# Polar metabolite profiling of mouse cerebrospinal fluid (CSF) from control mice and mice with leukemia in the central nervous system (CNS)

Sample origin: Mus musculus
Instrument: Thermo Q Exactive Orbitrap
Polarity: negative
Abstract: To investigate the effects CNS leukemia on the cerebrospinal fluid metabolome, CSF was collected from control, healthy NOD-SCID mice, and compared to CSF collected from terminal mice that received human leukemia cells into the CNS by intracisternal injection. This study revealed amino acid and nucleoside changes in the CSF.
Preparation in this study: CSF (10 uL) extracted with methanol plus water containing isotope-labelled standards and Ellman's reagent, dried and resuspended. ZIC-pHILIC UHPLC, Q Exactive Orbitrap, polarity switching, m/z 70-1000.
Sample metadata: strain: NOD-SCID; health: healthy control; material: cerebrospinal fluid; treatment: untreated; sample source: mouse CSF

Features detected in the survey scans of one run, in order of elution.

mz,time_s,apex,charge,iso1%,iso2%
106.996,1113,1.2e6,-,-,-
96.970,1115,1.2e6,-,-,-
127.004,1123,4.9e5,-,-,-
75.009,1125,1.5e6,-,-,-
145.014,1127,1.5e6,-,-,-
96.970,1127,1.3e6,-,-,-
396.961,1127,8.6e5,1,15,-
364.991,1127,5.5e5,-,-,-
128.035,1128,1.8e6,-,-,-
129.019,1138,2.0e6,-,-,-
127.004,1140,4.8e5,-,-,-
99.009,1149,8.9e5,-,-,-
127.004,1149,4.6e5,-,-,-
129.019,1156,1.9e6,-,-,-
128.035,1156,1.8e6,-,-,-
123.056,1156,7.4e5,-,-,-
362.994,1161,1.2e6,1,16,46
306.986,1161,1.1e6,1,11,7
275.013,1161,9.3e5,1,13,4
426.938,1161,6.3e5,1,13,11
127.004,1161,4.9e5,-,-,-
109.041,1163,7.3e5,-,-,-
129.019,1171,1.9e6,-,-,-
75.009,1171,1.6e6,-,-,-
96.970,1171,1.3e6,-,-,-
94.993,1174,9.2e5,-,-,-
80.965,1174,7.9e5,-,-,-
123.056,1174,7.1e5,-,-,-
95.980,1176,5.3e5,-,-,-
127.004,1185,5.3e5,-,-,-
123.056,1187,7.7e5,-,-,-
89.024,1199,2.4e6,-,-,-
128.035,1199,1.9e6,-,-,-
80.965,1199,7.8e5,-,-,-
88.988,1199,4.9e5,-,-,-
94.993,1200,1.1e6,-,-,-
94.993,1212,1.0e6,-,-,-
426.938,1218,6.6e5,1,16,14
128.035,1223,1.8e6,-,-,-
95.980,1226,4.6e5,-,-,-
75.009,1233,1.4e6,-,-,-
111.009,1243,8.5e5,-,-,-
109.041,1249,9.1e5,-,-,-
89.024,1251,3.1e6,-,-,-
117.019,1254,1.8e6,-,-,-
